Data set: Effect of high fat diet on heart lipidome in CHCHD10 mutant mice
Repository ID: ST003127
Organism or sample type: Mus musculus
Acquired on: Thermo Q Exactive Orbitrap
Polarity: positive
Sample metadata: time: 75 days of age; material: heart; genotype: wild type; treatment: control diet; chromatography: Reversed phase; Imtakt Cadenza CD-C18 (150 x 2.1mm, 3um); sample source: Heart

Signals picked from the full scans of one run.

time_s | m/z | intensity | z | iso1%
1056 | 918.606 | 2.8e6 | 1 | 48
1056 | 641.550 | 2.6e6 | 1 | 44
1056 | 864.571 | 1.1e6 | - | -
1056 | 762.543 | 1.0e6 | 1 | 78
1057 | 786.481 | 3.5e6 | 1 | 58
1057 | 848.612 | 2.0e6 | - | -
1057 | 706.539 | 4.0e5 | - | -
1058 | 536.504 | 1.8e6 | - | -
1058 | 388.341 | 8.8e5 | - | -
1058 | 652.623 | 8.6e5 | - | -
1058 | 822.565 | 5.8e5 | - | -
1059 | 849.648 | 5.2e6 | 1 | 69
1059 | 526.293 | 4.1e6 | - | -
1059 | 364.260 | 2.7e6 | - | -
1059 | 518.493 | 2.5e6 | 1 | 43
1059 | 731.516 | 1.0e6 | - | -
1059 | 865.576 | 6.8e5 | - | -
1061 | 508.282 | 4.4e6 | 1 | 36
1061 | 886.630 | 3.3e6 | 1 | 57
1061 | 719.530 | 1.1e6 | - | -
1061 | 788.486 | 8.6e5 | - | -
1061 | 772.547 | 4.9e5 | - | -
1062 | 385.273 | 4.5e6 | 1 | 32
1062 | 747.601 | 2.3e6 | - | -
1062 | 601.518 | 1.8e6 | - | -
1062 | 749.421 | 1.1e6 | - | -
1062 | 654.552 | 1.1e6 | - | -
1063 | 807.635 | 2.4e6 | - | -
1063 | 805.642 | 1.5e6 | 1 | 61
1063 | 922.604 | 1.3e6 | - | -
1064 | 637.518 | 7.5e5 | - | -
1065 | 633.523 | 5.6e6 | 1 | 35
1065 | 719.576 | 4.4e6 | 1 | 18
1065 | 390.276 | 1.3e6 | - | -
1065 | 532.411 | 8.9e5 | - | -
1066 | 875.661 | 2.4e6 | 1 | 79
1066 | 812.499 | 2.2e6 | 1 | 65
1066 | 780.632 | 8.6e5 | - | -
1067 | 371.315 | 3.7e6 | - | -
1069 | 954.608 | 2.0e6 | - | -
1069 | 750.603 | 1.4e6 | - | -
1069 | 754.539 | 1.2e6 | - | -
1070 | 591.533 | 3.5e6 | 1 | 54
1073 | 933.624 | 3.3e6 | - | -
1075 | 655.566 | 4.4e6 | 1 | 40
1077 | 932.623 | 4.7e6 | - | -
1078 | 835.238 | 2.3e6 | - | -
1079 | 536.165 | 6.0e6 | - | -
1079 | 834.447 | 5.8e6 | 1 | 52
1079 | 889.580 | 5.7e6 | 1 | 53
1079 | 834.776 | 3.8e6 | - | -
1080 | 800.556 | 3.6e6 | - | -
1080 | 625.520 | 2.3e6 | - | -
1082 | 924.599 | 4.5e6 | - | -
1082 | 780.591 | 4.3e6 | 1 | 62
1082 | 537.166 | 2.6e6 | - | -
1082 | 570.547 | 2.5e6 | - | -
1082 | 733.548 | 1.8e6 | - | -
1082 | 627.532 | 1.1e6 | - | -
1083 | 710.559 | 4.1e6 | - | -
1083 | 651.533 | 3.1e6 | - | -
1083 | 804.550 | 1.4e6 | - | -
1085 | 550.627 | 5.7e6 | 1 | 52
1085 | 872.552 | 4.5e6 | 1 | 78
1085 | 753.614 | 3.7e6 | 1 | 45
1085 | 531.407 | 1.7e6 | - | -
1085 | 372.319 | 1.3e6 | - | -
1086 | 814.533 | 3.1e6 | - | -
1086 | 740.524 | 1.4e6 | - | -
1086 | 765.528 | 1.2e6 | - | -
1088 | 746.509 | 5.4e6 | 1 | 55
1088 | 371.315 | 3.3e6 | - | -
1088 | 791.577 | 3.0e6 | - | -
1088 | 863.633 | 2.5e6 | - | -
1088 | 583.508 | 2.4e6 | - | -
1088 | 807.572 | 2.2e6 | - | -
1089 | 603.535 | 5.2e5 | - | -
1090 | 896.599 | 2.5e6 | - | -
1090 | 735.483 | 2.5e6 | - | -
1090 | 508.582 | 1.8e6 | - | -
1090 | 746.567 | 1.2e6 | - | -
1092 | 772.524 | 4.7e6 | 1 | 45
1092 | 780.553 | 2.9e6 | - | -
1093 | 819.571 | 1.7e6 | - | -
1095 | 605.550 | 2.3e6 | - | -
1095 | 882.606 | 2.2e6 | - | -
1096 | 798.540 | 4.0e6 | 1 | 43
1096 | 799.602 | 3.2e6 | - | -
1097 | 512.530 | 4.6e6 | - | -
1097 | 530.541 | 2.4e6 | - | -
1098 | 778.564 | 3.8e6 | - | -
1098 | 821.587 | 2.2e6 | - | -
1100 | 780.589 | 4.4e6 | 1 | 51
1103 | 848.557 | 2.5e6 | - | -
1104 | 862.631 | 6.2e6 | - | -
1105 | 706.540 | 2.8e6 | - | -
1105 | 900.595 | 2.1e6 | - | -
1105 | 369.351 | 1.2e6 | - | -
1106 | 1087.739 | 1.9e6 | - | -
1109 | 783.638 | 6.1e6 | - | -
